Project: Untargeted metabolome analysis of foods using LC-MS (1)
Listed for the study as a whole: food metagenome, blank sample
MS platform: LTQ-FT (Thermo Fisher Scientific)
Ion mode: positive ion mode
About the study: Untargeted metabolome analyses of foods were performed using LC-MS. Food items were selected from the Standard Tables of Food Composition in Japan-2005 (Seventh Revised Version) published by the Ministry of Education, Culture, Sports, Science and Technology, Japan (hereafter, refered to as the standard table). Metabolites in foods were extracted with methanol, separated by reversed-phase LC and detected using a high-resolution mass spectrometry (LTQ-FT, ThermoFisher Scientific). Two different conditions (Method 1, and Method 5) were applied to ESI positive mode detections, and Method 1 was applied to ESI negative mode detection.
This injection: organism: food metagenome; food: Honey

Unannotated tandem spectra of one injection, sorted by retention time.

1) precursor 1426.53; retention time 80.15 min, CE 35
1298.246 / 17
1326.303 / 10
1406.246 / 100

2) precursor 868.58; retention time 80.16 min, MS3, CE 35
724.739 / 3
784.661 / 8
796.532 / 4
802.659 / 100
814.526 / 4
832.724 / 73
850.745 / 44

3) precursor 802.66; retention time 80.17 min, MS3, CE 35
300.286 / 9
766.727 / 22
784.681 / 100

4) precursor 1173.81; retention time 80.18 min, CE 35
433.100 / 18
635.731 / 95
863.252 / 16
1073.562 / 22
1077.130 / 15
1149.310 / 8
1150.029 / 100

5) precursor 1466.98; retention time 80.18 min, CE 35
453.913 / 44
679.085 / 31
947.192 / 20
1073.131 / 36
1108.322 / 94
1259.859 / 100

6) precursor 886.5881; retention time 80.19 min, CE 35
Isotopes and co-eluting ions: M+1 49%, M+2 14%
802.685 / 20
832.677 / 14
850.720 / 16
868.608 / 100

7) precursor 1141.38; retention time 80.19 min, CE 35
498.464 / 15
547.190 / 9
660.873 / 22
749.455 / 13
773.179 / 4
773.781 / 10
821.694 / 4
987.709 / 19
1008.943 / 17
1119.509 / 5
1120.664 / 14
1121.863 / 29
1122.885 / 100

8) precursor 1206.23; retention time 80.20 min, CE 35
1158.444 / 96
1187.798 / 100

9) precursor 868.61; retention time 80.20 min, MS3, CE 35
706.787 / 3
724.743 / 2
802.666 / 100
814.554 / 10
832.668 / 80
850.582 / 41

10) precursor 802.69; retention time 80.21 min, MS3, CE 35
299.947 / 5
302.237 / 6
702.409 / 10
766.582 / 17
784.671 / 100

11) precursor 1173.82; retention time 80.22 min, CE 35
530.220 / 7
666.452 / 5
863.844 / 7
1016.593 / 8
1028.283 / 20
1040.890 / 6
1093.612 / 5
1126.434 / 10
1151.965 / 22
1155.234 / 100
1155.851 / 14
1156.797 / 36

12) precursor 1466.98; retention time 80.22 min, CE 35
695.807 / 41
1140.594 / 100
1350.631 / 38
1449.877 / 46

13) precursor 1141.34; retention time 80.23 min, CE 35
334.106 / 34
682.146 / 18
704.339 / 32
1068.519 / 38
1069.425 / 70
1093.732 / 53
1122.897 / 100

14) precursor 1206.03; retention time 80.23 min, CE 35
459.089 / 30
683.621 / 24
978.615 / 100
984.364 / 94
1014.524 / 24
1023.026 / 46

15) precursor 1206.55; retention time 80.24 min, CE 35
436.443 / 5
769.990 / 4
873.665 / 9
940.490 / 2
965.005 / 9
1008.363 / 14
1020.542 / 14
1047.959 / 17
1070.483 / 5
1077.059 / 6
1102.368 / 6
1160.161 / 6
1182.640 / 17
1184.749 / 12
1187.976 / 100
1188.699 / 20

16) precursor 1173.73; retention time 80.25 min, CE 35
478.353 / 9
788.623 / 30
905.290 / 37
966.255 / 80
1053.175 / 19
1087.203 / 10
1155.503 / 100

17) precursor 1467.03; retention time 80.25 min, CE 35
457.812 / 61
708.800 / 88
941.598 / 61
1107.159 / 100
1296.466 / 32

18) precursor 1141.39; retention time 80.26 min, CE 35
502.167 / 8
1093.706 / 100
1110.280 / 19

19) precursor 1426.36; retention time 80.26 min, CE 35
523.409 / 100
970.333 / 25
1086.185 / 49

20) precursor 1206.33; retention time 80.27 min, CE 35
370.456 / 2
582.307 / 4
595.629 / 9
1158.562 / 100
1159.433 / 10
1191.671 / 6

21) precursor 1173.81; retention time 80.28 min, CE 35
361.098 / 3
520.311 / 2
846.081 / 3
861.705 / 5
907.447 / 3
913.654 / 10
957.667 / 11
998.183 / 2
1004.103 / 7
1009.824 / 10
1016.099 / 4
1028.350 / 7
1068.991 / 7
1126.175 / 31
1136.791 / 11
1144.537 / 4
1150.021 / 2
1155.531 / 100
1156.984 / 4

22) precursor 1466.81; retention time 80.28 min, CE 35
708.590 / 40
1360.242 / 100

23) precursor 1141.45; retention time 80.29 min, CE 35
547.324 / 7
739.661 / 6
900.113 / 9
906.311 / 12
907.822 / 3
945.085 / 16
960.986 / 2
971.108 / 10
1123.020 / 100
1123.896 / 3
1125.210 / 8
1126.736 / 8

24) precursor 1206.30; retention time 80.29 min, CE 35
683.356 / 6
689.387 / 4
1158.274 / 3
1159.066 / 3
1171.156 / 7
1187.846 / 100
1188.467 / 13

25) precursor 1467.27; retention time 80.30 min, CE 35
722.635 / 100
1224.553 / 91

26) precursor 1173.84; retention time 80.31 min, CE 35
956.777 / 21
960.116 / 28
1104.015 / 13
1122.402 / 32
1125.968 / 35
1127.512 / 6
1147.552 / 23
1148.808 / 4
1155.598 / 100
1156.316 / 17

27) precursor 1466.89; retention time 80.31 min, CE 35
560.291 / 9
587.767 / 18
886.704 / 100
1416.827 / 20

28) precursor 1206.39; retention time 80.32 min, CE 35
341.667 / 2
756.594 / 3
788.194 / 2
860.804 / 6
892.635 / 9
1048.373 / 4
1077.027 / 8
1125.490 / 13
1172.326 / 15
1172.979 / 7
1175.491 / 8
1187.975 / 100
1195.189 / 13

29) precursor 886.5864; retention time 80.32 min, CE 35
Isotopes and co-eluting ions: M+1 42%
725.421 / 4
802.558 / 10
803.539 / 13
832.737 / 14
833.738 / 9
850.604 / 16
851.712 / 11
868.637 / 100
869.744 / 86

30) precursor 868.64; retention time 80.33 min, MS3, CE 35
509.581 / 7
706.731 / 6
724.539 / 4
778.698 / 4
802.763 / 100
815.023 / 4
832.553 / 83
833.223 / 4
850.657 / 25
